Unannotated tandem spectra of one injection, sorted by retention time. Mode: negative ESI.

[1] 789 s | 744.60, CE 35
strong (>30%): 254.66 280.58 282.56
medium (5-30%): 281.76 308.71 532.61

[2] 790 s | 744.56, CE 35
strong (>30%): 254.62 280.52

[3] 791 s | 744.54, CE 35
strong (>30%): 254.65 280.63
medium (5-30%): 281.50 282.40 282.75 284.04

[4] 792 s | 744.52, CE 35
strong (>30%): 280.67 281.76 282.70

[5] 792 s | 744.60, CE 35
strong (>30%): 254.28 280.54 282.60
medium (5-30%): 281.40 448.53

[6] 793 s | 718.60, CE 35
strong (>30%): 254.57
medium (5-30%): 474.36
weak (<5%): 255.55 324.60 512.49

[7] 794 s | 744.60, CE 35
strong (>30%): 254.63 280.49 282.72 308.88
medium (5-30%): 281.64
weak (<5%): 344.50

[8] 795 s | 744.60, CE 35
strong (>30%): 254.29 280.53
medium (5-30%): 281.23 282.62
weak (<5%): 283.25

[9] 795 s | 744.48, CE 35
strong (>30%): 254.63 280.57 282.74 479.76 744.17
medium (5-30%): 281.31 283.37 308.59 461.64 505.91
weak (<5%): 252.69

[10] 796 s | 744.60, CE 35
strong (>30%): 280.65
medium (5-30%): 254.75 281.47 282.61 520.82
weak (<5%): 362.49 536.42

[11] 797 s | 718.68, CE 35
strong (>30%): 254.66
medium (5-30%): 254.25 494.82 518.18

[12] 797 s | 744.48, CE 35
strong (>30%): 254.67 280.57
medium (5-30%): 282.57 360.23

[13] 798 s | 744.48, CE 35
strong (>30%): 254.51 280.72 282.43
medium (5-30%): 281.94 282.72

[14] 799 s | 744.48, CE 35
strong (>30%): 252.46 254.53 280.66 282.12
medium (5-30%): 281.05

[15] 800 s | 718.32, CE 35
strong (>30%): 254.58
medium (5-30%): 280.34 461.77 479.65 718.25
weak (<5%): 255.72 429.41

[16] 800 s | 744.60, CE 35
strong (>30%): 254.28 280.66
medium (5-30%): 254.69 281.56 282.66 309.41 414.38 472.35

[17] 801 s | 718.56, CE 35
strong (>30%): 254.53
medium (5-30%): 432.41 452.20
weak (<5%): 404.46

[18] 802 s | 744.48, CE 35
strong (>30%): 280.56
medium (5-30%): 254.34 254.77 282.51
weak (<5%): 281.94 354.94

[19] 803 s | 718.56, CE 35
strong (>30%): 254.58
medium (5-30%): 383.28 479.85
weak (<5%): 326.55 718.62

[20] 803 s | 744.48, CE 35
strong (>30%): 254.55 280.54
medium (5-30%): 282.71
weak (<5%): 281.56

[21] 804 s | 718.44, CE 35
strong (>30%): 254.60

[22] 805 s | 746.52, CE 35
strong (>30%): 255.63 256.61 280.44 282.12 282.74 283.63 364.44 412.23 442.26 462.26

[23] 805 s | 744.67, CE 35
strong (>30%): 254.58 280.65
weak (<5%): 255.87

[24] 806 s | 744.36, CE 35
strong (>30%): 280.55 744.15
medium (5-30%): 254.44 281.52 282.65 461.84 479.88 505.72

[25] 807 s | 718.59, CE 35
strong (>30%): 254.58
medium (5-30%): 368.47 508.57
weak (<5%): 282.69 406.51 434.34 512.42

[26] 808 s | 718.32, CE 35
strong (>30%): 254.67
medium (5-30%): 255.69 479.66 718.12

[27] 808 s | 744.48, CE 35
strong (>30%): 280.67
medium (5-30%): 254.78 281.50 527.59

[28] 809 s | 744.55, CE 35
strong (>30%): 280.58
medium (5-30%): 254.71 255.22 282.61
weak (<5%): 398.30

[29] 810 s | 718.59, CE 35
strong (>30%): 254.60
medium (5-30%): 479.75 718.22
weak (<5%): 255.27 255.83

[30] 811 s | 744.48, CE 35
strong (>30%): 254.70 280.57 281.90

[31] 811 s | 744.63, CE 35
strong (>30%): 254.71 280.56
weak (<5%): 377.58

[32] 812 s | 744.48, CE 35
strong (>30%): 280.68 282.55
medium (5-30%): 254.53 255.47

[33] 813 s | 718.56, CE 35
strong (>30%): 254.59
weak (<5%): 256.36 386.64

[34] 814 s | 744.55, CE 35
strong (>30%): 280.57
medium (5-30%): 254.28 254.67 281.59 434.57 481.66 500.36
weak (<5%): 392.58 440.46 476.43

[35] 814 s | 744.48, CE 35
strong (>30%): 254.61 255.98 280.56
medium (5-30%): 282.51 400.48

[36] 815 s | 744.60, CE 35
strong (>30%): 254.69 280.53 479.79
medium (5-30%): 281.66 282.85 506.74
weak (<5%): 282.37 500.30 505.88 514.66

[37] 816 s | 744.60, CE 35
strong (>30%): 254.67 280.70
medium (5-30%): 281.42 392.04
weak (<5%): 255.59

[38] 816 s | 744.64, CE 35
strong (>30%): 254.61 280.70
medium (5-30%): 252.48 282.65 479.56 505.83
weak (<5%): 452.30 685.02

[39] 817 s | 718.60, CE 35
strong (>30%): 254.60
medium (5-30%): 255.12 392.42 474.56 494.19
weak (<5%): 398.18

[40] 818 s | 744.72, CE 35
strong (>30%): 254.53 280.61
medium (5-30%): 282.66
weak (<5%): 344.42 383.36 432.38

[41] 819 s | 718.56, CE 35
strong (>30%): 254.61
medium (5-30%): 479.74
weak (<5%): 256.06 678.66

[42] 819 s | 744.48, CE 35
strong (>30%): 254.68 280.52 479.80 744.16
medium (5-30%): 255.36 282.69 477.83 505.78
weak (<5%): 281.62

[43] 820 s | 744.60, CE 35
strong (>30%): 254.60 280.64 744.25
medium (5-30%): 282.57 283.22 448.16 479.74
weak (<5%): 520.46

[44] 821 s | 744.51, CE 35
strong (>30%): 254.69 280.65
medium (5-30%): 282.75 366.99
weak (<5%): 301.22 560.64

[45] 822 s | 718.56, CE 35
strong (>30%): 254.64
medium (5-30%): 282.51 300.25 316.32 477.54 479.86
weak (<5%): 480.61 598.67 638.43 678.69

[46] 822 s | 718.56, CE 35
strong (>30%): 254.61
weak (<5%): 306.36 366.26

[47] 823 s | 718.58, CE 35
strong (>30%): 254.54
medium (5-30%): 282.72 461.67 479.61 479.86 718.20
weak (<5%): 281.98 554.52

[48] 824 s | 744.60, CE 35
strong (>30%): 254.51 280.71 282.40
medium (5-30%): 254.90 255.36 382.22 397.70 479.65 505.92 744.64

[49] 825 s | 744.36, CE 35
strong (>30%): 254.48 280.71
medium (5-30%): 281.59 308.45 479.65 487.68 505.92 602.55 744.15
weak (<5%): 255.74 375.50

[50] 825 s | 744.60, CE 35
strong (>30%): 254.63 280.62 500.57
medium (5-30%): 282.50 334.40 354.28 364.53 474.36
weak (<5%): 252.86 415.34

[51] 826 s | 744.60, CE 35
strong (>30%): 254.60 280.55
medium (5-30%): 254.95 282.55 357.26

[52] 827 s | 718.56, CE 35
strong (>30%): 254.47 254.76
medium (5-30%): 298.20 326.64 372.48 374.40 389.57 432.39 439.56 446.39
weak (<5%): 430.28 514.38

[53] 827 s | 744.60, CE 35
strong (>30%): 254.53 280.60
medium (5-30%): 281.74 282.49 308.28 490.67
weak (<5%): 306.39

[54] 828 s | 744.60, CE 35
strong (>30%): 254.85 280.74 304.48
medium (5-30%): 362.28
weak (<5%): 366.78 468.42

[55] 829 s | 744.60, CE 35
strong (>30%): 254.57 280.69
medium (5-30%): 342.55 424.48 479.76 644.40 744.22
weak (<5%): 281.74 436.51 490.47

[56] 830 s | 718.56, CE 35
strong (>30%): 254.70
medium (5-30%): 468.25 472.32 479.64 638.45 718.20
weak (<5%): 255.59 490.51

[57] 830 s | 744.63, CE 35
strong (>30%): 254.56 280.65 479.68
medium (5-30%): 255.58 281.49 282.19 282.78 308.71 358.25 414.24 470.64 487.77 505.67 516.53 724.63 744.65
weak (<5%): 395.30 598.46 600.65 624.60

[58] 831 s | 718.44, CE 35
strong (>30%): 254.58
medium (5-30%): 334.20 357.36 454.35 618.56
weak (<5%): 458.38

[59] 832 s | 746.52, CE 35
strong (>30%): 254.51 480.64 507.81
medium (5-30%): 255.70 280.81 281.56 282.59 310.88 319.86 402.32 408.47 462.12 474.12 489.72 505.79 506.44 520.51 546.51 666.84 686.81 726.72 746.43

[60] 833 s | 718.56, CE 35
strong (>30%): 254.58
medium (5-30%): 324.45 388.43 408.40 410.31 430.56
weak (<5%): 459.49 561.39

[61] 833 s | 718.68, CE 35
strong (>30%): 254.59
medium (5-30%): 255.71 337.89 479.69 482.30 514.77 658.83 718.59
weak (<5%): 282.52 430.56 432.33 448.35 462.24

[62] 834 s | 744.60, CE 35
strong (>30%): 254.59 280.58 479.77 744.33
medium (5-30%): 255.70 279.77 281.25 282.57 304.54 544.78 704.74
weak (<5%): 461.54 486.45 505.56 604.42

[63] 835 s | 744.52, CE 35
strong (>30%): 254.54 280.61
medium (5-30%): 281.28 282.60 302.30 382.42
weak (<5%): 401.31 478.44

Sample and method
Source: Mus musculus
Mass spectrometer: ABI Sciex 5500 QTrap
Preparation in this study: Lens homogenized in PBS, chloroform/methanol extraction with NaCl phase separation, dried organic phase reconstituted in chloroform/methanol; reversed-phase C18 LC, negative mode on ABI Sciex 5500 QTrap (EMS with IDA, precursor scans).
Time: embryonic day 18.5
Material: embryonic eye lens
Method: EMS with IDA, negative mode, C18
Genotype: Gpx4 knockout
Sample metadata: sample source: Eye lens tissue
Data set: Deficiency in glutathione peroxidase 4 (GPX4) results in abnormal lens development and newborn cataract
